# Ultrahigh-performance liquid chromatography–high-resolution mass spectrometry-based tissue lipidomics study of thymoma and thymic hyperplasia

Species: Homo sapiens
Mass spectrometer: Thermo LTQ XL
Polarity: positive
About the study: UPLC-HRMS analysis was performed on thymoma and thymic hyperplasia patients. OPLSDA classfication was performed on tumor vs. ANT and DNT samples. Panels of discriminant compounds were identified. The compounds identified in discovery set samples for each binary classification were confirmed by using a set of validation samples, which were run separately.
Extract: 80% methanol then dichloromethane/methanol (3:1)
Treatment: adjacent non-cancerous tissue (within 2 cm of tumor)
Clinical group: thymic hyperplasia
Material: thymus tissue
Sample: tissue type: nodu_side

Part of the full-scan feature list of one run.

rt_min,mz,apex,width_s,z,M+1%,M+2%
8.75,786.889,2.1e4,13,-,-,-
8.75,786.152,1.9e4,14,-,-,-
8.75,789.282,1.7e4,5,-,-,-
8.75,760.350,1.6e4,4,-,-,-
8.75,786.945,1.5e4,11,-,-,-
8.75,786.164,1.3e4,11,-,-,-
8.75,793.049,1.3e4,13,-,-,-
8.77,808.582,1.1e5,36,-,-,-
8.77,196.653,7.4e4,22,2,15,-
8.77,760.647,6.7e4,14,-,-,-
8.77,734.540,6.0e4,16,-,-,-
8.77,196.903,3.4e4,22,-,-,-
8.77,824.553,3.3e4,19,1,60,-
8.77,692.521,2.6e4,15,-,-,-
8.77,786.325,2.5e4,17,-,-,-
8.77,902.569,2.2e4,12,-,-,-
8.77,786.932,2.1e4,4,-,-,-
8.77,786.290,2.0e4,15,-,-,-
8.77,812.577,2.0e4,7,-,-,-
8.77,786.907,1.9e4,4,-,-,-
8.77,171.800,1.6e4,10,-,-,-
8.77,811.672,1.5e4,10,-,-,-
8.77,174.802,1.5e4,7,-,-,-
8.77,174.691,1.4e4,11,-,-,-
8.77,780.236,1.2e4,11,-,-,-
8.77,412.777,1.2e4,5,-,-,-
8.78,787.711,3.6e4,10,-,-,-
8.78,787.750,2.5e4,15,-,-,-
8.78,196.778,2.1e4,12,-,-,-
8.78,762.627,1.7e4,19,-,-,-
8.80,787.567,1.2e5,11,1,34,-
8.80,870.552,2.0e4,18,-,-,-
8.80,786.190,1.5e4,11,-,-,-
8.80,452.481,1.3e4,29,-,-,-
8.80,786.957,1.2e4,10,-,-,-
8.81,786.507,8.1e4,18,1,54,-
8.81,786.432,4.4e4,18,1,48,-
8.81,786.779,3.7e4,13,1,53,-
8.81,786.416,2.8e4,18,2,78,-
8.81,787.769,2.6e4,9,-,-,-
8.81,786.381,2.5e4,10,2,78,-
8.81,789.172,2.2e4,13,1,53,-
8.81,760.743,2.1e4,9,-,-,-
8.81,787.892,1.8e4,11,-,-,-
8.81,786.177,1.5e4,13,-,-,-
8.81,787.007,1.4e4,4,-,-,-
8.81,786.257,1.4e4,9,-,-,-
8.83,786.495,9.2e4,14,1,43,-
8.83,787.655,8.6e4,13,1,24,-
8.83,786.709,7.6e4,11,-,-,-
8.83,786.719,6.7e4,15,-,-,-
8.83,198.113,6.5e4,4,-,-,-
8.83,797.589,3.4e4,10,-,-,-
8.83,761.486,2.1e4,9,-,-,-
8.83,610.183,1.9e4,25,1,51,-
8.83,810.706,1.7e4,10,-,-,-
8.83,810.489,1.6e4,10,-,-,-
8.83,806.075,1.5e4,11,-,-,-
8.84,786.513,9.1e4,11,1,48,-
8.84,787.674,5.7e4,19,-,-,-
8.84,813.600,5.0e4,24,-,-,-
8.84,760.681,3.5e4,27,-,-,-
8.84,786.339,2.8e4,17,2,77,-
8.84,786.871,2.7e4,11,-,-,-
8.84,786.795,2.6e4,22,-,-,-
8.84,786.266,2.3e4,8,-,-,-
8.84,787.082,2.0e4,8,-,-,-
8.84,761.528,1.9e4,5,-,-,-
8.84,785.086,1.8e4,8,-,-,-
8.84,786.214,1.8e4,11,1,51,-
8.84,198.198,1.6e4,40,-,-,-
8.84,786.236,1.6e4,13,-,-,-
8.84,760.764,1.5e4,4,-,-,-
8.86,786.699,8.0e4,10,1,53,-
8.86,786.520,8.0e4,7,1,55,-
8.86,810.642,7.4e4,6,1,51,-
8.86,787.554,7.3e4,15,-,-,-
8.86,198.117,6.2e4,16,-,-,-
8.86,809.586,5.2e4,36,-,-,-
8.86,786.742,5.2e4,17,1,52,-
8.86,199.993,4.7e4,13,-,-,-
8.86,810.539,2.8e4,19,-,-,-
8.86,786.305,2.6e4,18,-,-,-
8.86,812.581,2.4e4,4,-,-,-
8.86,786.895,2.1e4,5,-,-,-
8.87,734.600,5.5e4,13,-,-,-
8.87,756.557,2.3e4,11,-,-,-
8.87,793.066,1.1e4,7,-,-,-
8.89,786.545,6.9e4,10,-,-,-
8.89,740.550,5.9e4,13,1,22,-
8.89,791.614,1.1e4,11,-,-,-
8.90,786.659,9.0e4,10,-,-,-
8.90,810.644,8.5e4,11,1,45,-
8.90,810.571,7.3e4,22,-,-,-
8.90,728.603,5.2e4,9,-,-,-
8.90,760.653,4.2e4,17,-,-,-
8.90,734.608,4.0e4,11,-,-,-
8.90,273.494,2.8e4,19,-,-,-
8.90,429.473,2.5e4,10,-,-,-
8.90,799.964,2.4e4,65,-,-,-
8.90,688.529,1.9e4,14,-,-,-
8.90,618.439,1.8e4,9,-,-,-
8.90,198.037,1.7e4,26,-,-,-
8.90,1169.939,1.4e4,14,-,-,-
8.92,764.559,1.0e5,13,1,38,-
8.92,745.622,9.7e4,14,-,-,-
8.92,540.533,4.3e4,12,1,40,-
8.92,760.538,4.1e4,17,-,-,-
8.92,658.540,3.1e4,12,1,53,-
8.92,760.708,2.7e4,5,-,-,-
8.92,966.310,2.1e4,10,-,-,-
8.92,760.460,2.1e4,12,-,-,-
8.92,881.592,1.5e4,6,-,-,-
8.92,716.522,1.4e4,11,-,-,-
8.92,241.580,1.3e4,10,-,-,-
8.93,740.523,1.7e4,31,-,-,-
8.93,786.924,1.4e4,5,-,-,-
8.93,315.533,1.3e4,10,-,-,-
8.94,729.607,1.7e4,13,-,-,-
8.96,768.482,2.9e4,10,-,-,-
8.97,746.625,3.9e4,11,-,-,-
8.97,768.646,2.9e4,12,-,-,-
8.97,760.503,2.7e4,11,-,-,-
8.97,768.467,2.6e4,11,-,-,-
8.97,718.560,1.8e4,9,1,72,-
8.97,770.584,1.7e4,11,-,-,-
8.97,820.582,1.6e4,12,-,-,-
8.97,787.503,1.6e4,12,-,-,-
8.97,792.471,1.2e4,6,-,-,-
8.99,790.533,3.2e4,14,-,-,-
8.99,888.645,1.4e4,27,-,-,-
9.00,786.480,2.3e4,22,-,-,-
9.00,788.642,2.3e4,4,-,-,-
9.00,746.574,2.2e4,8,-,-,-
9.00,734.637,2.1e4,6,-,-,-
9.00,784.637,1.9e4,20,-,-,-
9.00,852.504,1.6e4,17,-,-,-
9.00,734.524,1.3e4,11,-,-,-
9.02,199.994,4.0e4,13,-,-,-
9.02,760.488,2.0e4,11,-,-,-
9.02,628.502,2.0e4,19,-,-,-
9.02,577.493,2.0e4,20,-,-,-
9.02,200.001,1.5e4,16,-,-,-
9.02,170.792,1.4e4,7,-,-,-
9.02,184.169,1.3e4,31,-,-,-
9.02,194.377,1.2e4,8,-,-,-
9.03,761.527,1.7e4,10,-,-,-
9.03,706.573,1.1e4,10,-,-,-
9.05,768.602,5.4e4,10,1,51,-
9.05,768.628,4.7e4,11,1,47,-
9.05,768.456,2.8e4,10,1,44,-
9.05,627.488,2.3e4,4,-,-,-
9.05,628.513,2.0e4,8,1,42,-
9.05,769.483,1.9e4,9,-,-,-
9.05,768.727,1.5e4,10,-,-,-
9.05,192.392,1.3e4,13,-,-,-
9.05,520.508,1.2e4,19,-,-,-
9.05,762.626,1.2e4,11,-,-,-
9.06,758.607,4.7e4,19,1,40,-
9.06,810.677,2.7e4,24,-,-,-
9.06,192.141,2.7e4,15,-,-,-
9.06,768.665,2.4e4,11,-,-,-
9.06,786.419,1.8e4,7,-,-,-
9.06,577.482,1.7e4,15,-,-,-
9.06,818.602,1.7e4,13,-,-,-
9.06,884.520,1.5e4,11,-,-,-
9.06,762.615,1.5e4,10,-,-,-
9.06,816.561,1.3e4,26,-,-,-
9.06,733.559,1.2e4,11,-,-,-
9.08,810.650,6.0e4,26,1,32,-
9.08,786.540,5.5e4,27,-,-,-
9.08,768.620,4.8e4,10,1,47,-
9.08,627.497,3.3e4,10,-,-,-
9.08,748.529,2.1e4,12,-,-,-
9.08,769.620,2.0e4,14,-,-,-
9.08,618.452,1.4e4,17,-,-,-
9.08,663.452,1.4e4,24,-,-,-
9.08,603.509,1.3e4,4,-,-,-
9.08,682.487,1.2e4,4,-,-,-
9.08,611.183,1.1e4,11,-,-,-
9.08,833.584,1.1e4,11,-,-,-
9.09,198.119,4.2e4,4,-,-,-
9.09,760.693,1.9e4,8,-,-,-
9.09,791.537,1.8e4,13,-,-,-
9.09,122.096,1.4e4,21,-,-,-
9.11,768.701,1.4e4,10,-,-,-
9.11,761.651,1.3e4,10,-,-,-
9.11,653.513,1.2e4,20,-,-,-
9.11,539.542,1.1e4,12,-,-,-
9.12,198.114,3.8e4,4,-,-,-
9.12,813.637,3.0e4,7,-,-,-
9.12,778.576,1.9e4,11,-,-,-
9.12,760.503,1.8e4,6,-,-,-
9.12,786.414,1.4e4,18,-,-,-
9.12,412.378,1.4e4,14,-,-,-
9.12,384.358,1.3e4,6,-,-,-
9.12,603.495,1.2e4,8,-,-,-
9.14,761.613,4.7e4,9,-,-,-
9.14,824.614,4.2e4,25,1,60,-
9.14,747.563,2.4e4,7,-,-,-
9.14,422.302,1.6e4,24,-,-,-
9.14,761.640,1.3e4,26,-,-,-
9.14,1169.937,1.1e4,19,1,87,-
9.15,758.623,3.1e4,12,-,-,-
9.15,627.506,2.3e4,15,-,-,-
9.15,780.634,1.7e4,17,1,61,-
9.15,932.621,1.4e4,23,-,-,-
9.17,822.635,7.5e4,17,1,60,-
9.17,772.584,3.3e4,14,-,-,-
9.18,760.512,1.4e4,10,-,-,-
9.19,790.577,3.2e4,4,-,-,-
9.19,406.328,1.9e4,19,-,-,-
9.21,198.120,4.5e4,10,-,-,-
9.21,718.597,3.1e4,11,-,-,-
9.21,788.576,1.9e4,17,-,-,-
9.21,811.578,1.9e4,6,-,-,-
9.21,628.519,1.4e4,8,-,-,-
9.21,787.697,1.4e4,24,-,-,-
9.21,187.126,1.2e4,11,-,-,-
9.22,762.528,2.0e4,13,-,-,-
9.22,787.740,1.2e4,12,-,-,-
9.24,786.544,6.4e4,19,-,-,-
9.25,787.649,3.6e4,19,1,45,-
9.25,787.686,1.9e4,11,-,-,-
9.27,552.534,3.3e4,12,1,44,-
9.27,810.647,3.1e4,8,-,-,-
9.27,786.822,1.4e4,12,-,-,-
9.27,786.372,1.4e4,7,3,216,-
9.27,786.767,1.3e4,5,-,-,-
9.27,837.545,1.3e4,26,-,-,-
9.27,689.195,1.2e4,11,-,-,-
9.27,786.387,1.2e4,9,-,-,-
9.28,786.718,2.9e4,16,-,-,-
9.28,787.499,1.6e4,8,-,-,-
9.28,787.702,1.3e4,11,-,-,-
9.30,787.519,1.3e4,11,-,-,-
9.31,744.626,2.6e4,5,-,-,-
9.31,786.741,1.9e4,12,-,-,-
9.31,783.581,1.9e4,9,-,-,-
9.31,802.572,1.7e4,15,-,-,-
9.33,810.567,1.8e4,11,-,-,-
9.33,786.719,1.7e4,10,-,-,-
9.33,685.220,1.4e4,12,-,-,-
9.33,908.621,1.4e4,11,-,-,-
9.34,787.553,2.1e4,13,-,-,-
9.34,788.633,1.9e4,19,-,-,-
9.34,304.300,1.5e4,12,-,-,-
9.34,384.335,1.3e4,20,-,-,-
9.36,795.627,2.7e4,14,-,-,-
9.36,605.525,1.8e4,7,-,-,-
9.36,719.597,1.3e4,6,-,-,-
9.36,835.668,1.1e4,9,-,-,-
9.37,786.641,9.5e4,15,-,-,-
9.37,786.657,5.1e4,12,-,-,-
9.37,790.506,1.5e4,9,-,-,-
9.39,812.577,8.5e4,8,1,65,-
9.39,787.579,4.8e4,7,-,-,-
9.39,199.994,3.9e4,27,-,-,-
9.39,790.522,3.8e4,8,-,-,-
9.39,760.557,3.6e4,26,-,-,-
9.39,760.621,3.5e4,24,-,-,-
9.39,790.492,2.2e4,12,-,-,-
9.39,813.682,2.0e4,10,-,-,-
9.39,812.709,1.9e4,14,-,-,-
9.39,791.597,1.8e4,8,-,-,-
9.39,814.655,1.6e4,11,-,-,-
9.39,605.548,1.3e4,4,-,-,-
9.39,850.572,1.2e4,20,-,-,-
9.40,812.521,2.5e4,10,1,35,-
9.40,812.719,1.7e4,16,1,53,-
9.40,812.497,1.5e4,6,-,-,-
9.40,812.440,1.4e4,10,3,93,-
9.42,746.623,1.1e5,11,1,33,11
9.42,750.592,8.5e4,17,1,18,17
9.42,796.608,6.9e4,14,1,17,-
9.42,744.534,6.6e4,12,1,28,-
9.42,744.495,1.8e4,11,-,-,-
9.42,744.673,1.1e4,8,-,-,-
9.43,744.623,6.4e4,10,-,-,-
9.43,198.120,5.2e4,10,-,-,-
9.43,769.588,3.2e4,22,-,-,-
9.43,203.157,2.8e4,18,-,-,-
9.43,810.650,2.4e4,18,-,-,-
9.43,841.639,1.7e4,12,-,-,-
9.43,203.407,1.4e4,15,-,-,-
9.43,606.509,1.3e4,6,-,-,-
9.45,744.615,8.1e4,10,-,-,-
9.45,786.645,6.4e4,5,-,-,-
9.45,790.590,5.9e4,15,-,-,-
9.45,790.525,4.7e4,13,1,47,-
9.45,199.995,3.1e4,7,-,-,-
9.45,790.616,2.4e4,11,-,-,-
9.45,766.536,1.9e4,16,1,45,-
9.46,790.534,4.2e4,15,1,52,-
9.46,744.646,1.8e4,16,-,-,-
9.46,744.654,1.8e4,14,-,-,-
9.46,761.562,1.3e4,8,-,-,-
9.46,604.516,1.1e4,35,-,-,-
9.48,747.563,4.9e4,12,-,-,-
9.48,771.576,3.5e4,19,-,-,-
9.48,785.653,2.1e4,18,-,-,-
9.48,604.506,2.1e4,5,-,-,-
9.48,966.338,1.7e4,10,-,-,-
9.48,606.521,1.6e4,11,-,-,-
9.48,618.462,1.6e4,9,-,-,-
9.48,315.542,1.3e4,10,-,-,-
9.48,792.466,1.2e4,6,-,-,-
9.48,186.142,1.1e4,11,-,-,-
9.49,817.575,7.2e4,31,1,31,-
9.49,813.657,5.4e4,4,-,-,-
9.49,840.636,5.1e4,19,-,-,-
9.49,813.582,4.5e4,12,-,-,-
9.49,816.626,3.3e4,11,-,-,-
9.49,605.504,3.2e4,13,-,-,-
9.49,813.672,2.2e4,8,-,-,-
9.49,734.605,1.8e4,12,-,-,-
9.49,786.495,1.4e4,9,-,-,-
9.49,197.642,1.2e4,19,-,-,-
9.50,812.506,2.3e4,5,-,-,-
9.50,753.580,1.9e4,6,-,-,-
9.50,810.654,1.9e4,13,-,-,-
9.50,860.520,1.6e4,14,-,-,-
9.50,770.626,1.4e4,7,-,-,-
9.50,241.588,1.2e4,21,-,-,-
9.50,606.499,1.2e4,11,-,-,-
9.50,702.533,1.2e4,18,-,-,-
9.52,798.653,2.5e4,18,1,33,-
9.52,813.564,2.0e4,21,-,-,-
9.52,790.492,1.8e4,6,-,-,-
9.52,787.652,1.5e4,9,-,-,-
9.52,760.529,1.4e4,25,-,-,-
9.53,772.612,6.9e4,15,1,20,-
9.53,877.546,2.9e4,16,-,-,-
9.53,603.510,2.5e4,21,-,-,-
9.53,774.571,1.6e4,9,-,-,-
9.53,828.502,1.5e4,18,-,-,-
9.53,199.998,1.5e4,13,-,-,-
9.53,914.607,1.3e4,9,-,-,-
9.53,796.586,1.3e4,6,-,-,-
9.53,866.588,1.3e4,14,-,-,-
9.55,603.497,2.7e4,5,-,-,-
9.55,199.988,2.3e4,8,-,-,-
9.55,605.535,1.4e4,15,-,-,-
9.56,797.649,5.2e4,18,-,-,-
9.56,768.599,2.6e4,12,-,-,-
9.56,744.512,1.5e4,11,-,-,-
9.56,787.552,1.1e4,12,-,-,-
9.56,716.557,1.1e4,8,-,-,-
9.59,198.123,4.6e4,4,-,-,-
9.59,777.609,3.3e4,15,-,-,-
9.59,199.991,3.1e4,11,-,-,-
9.59,787.573,3.0e4,12,-,-,-
9.59,768.525,2.7e4,12,-,-,-
9.59,125.986,2.3e4,45,-,-,-
9.59,429.496,2.2e4,4,-,-,-
9.59,606.510,1.9e4,5,-,-,-
9.59,966.360,1.8e4,4,-,-,-
9.59,810.569,1.6e4,17,-,-,-
9.59,791.605,1.6e4,9,-,-,-
9.59,761.561,1.5e4,20,-,-,-
9.59,846.634,1.2e4,17,-,-,-
9.61,720.565,3.1e4,10,1,43,-
9.61,813.661,1.8e4,9,-,-,-
9.62,780.579,1.6e4,23,-,-,-
9.64,605.523,3.7e4,7,1,58,-
9.64,792.582,2.6e4,4,-,-,-
9.64,605.496,2.6e4,13,-,-,-
9.64,746.658,2.3e4,14,-,-,-
9.64,746.665,1.9e4,22,-,-,-
9.64,429.506,1.7e4,6,-,-,-
9.64,760.637,1.5e4,20,-,-,-
9.64,760.540,1.4e4,12,-,-,-
9.64,735.627,1.3e4,18,-,-,-
9.65,771.632,3.9e4,18,-,-,-
9.65,775.624,2.6e4,13,-,-,-
9.65,466.497,2.2e4,13,-,-,-
9.65,768.512,2.1e4,6,-,-,-
9.65,627.507,1.8e4,12,-,-,-
9.65,790.623,1.6e4,4,-,-,-
9.65,791.585,1.5e4,7,-,-,-
9.65,618.488,1.3e4,5,-,-,-
9.67,746.540,2.3e4,8,-,-,-
9.67,786.529,2.3e4,11,-,-,-
9.67,747.571,2.1e4,7,-,-,-
9.67,786.667,1.5e4,4,-,-,-
9.67,763.609,1.5e4,11,-,-,-
9.68,720.627,2.6e4,13,-,-,-
9.68,744.529,1.4e4,13,-,-,-
9.68,746.684,1.3e4,12,-,-,-
9.68,720.658,1.3e4,10,-,-,-
9.68,721.640,1.3e4,12,-,-,-
9.68,746.514,1.3e4,13,-,-,-
9.70,605.515,2.7e4,20,-,-,-
9.70,746.676,2.3e4,9,-,-,-
9.70,786.547,1.8e4,12,-,-,-
9.70,636.546,1.1e4,14,-,-,-
9.73,829.676,2.4e4,17,1,56,-
9.73,186.654,1.3e4,19,-,-,-
9.73,768.605,1.2e4,12,-,-,-
9.74,199.993,2.4e4,18,-,-,-
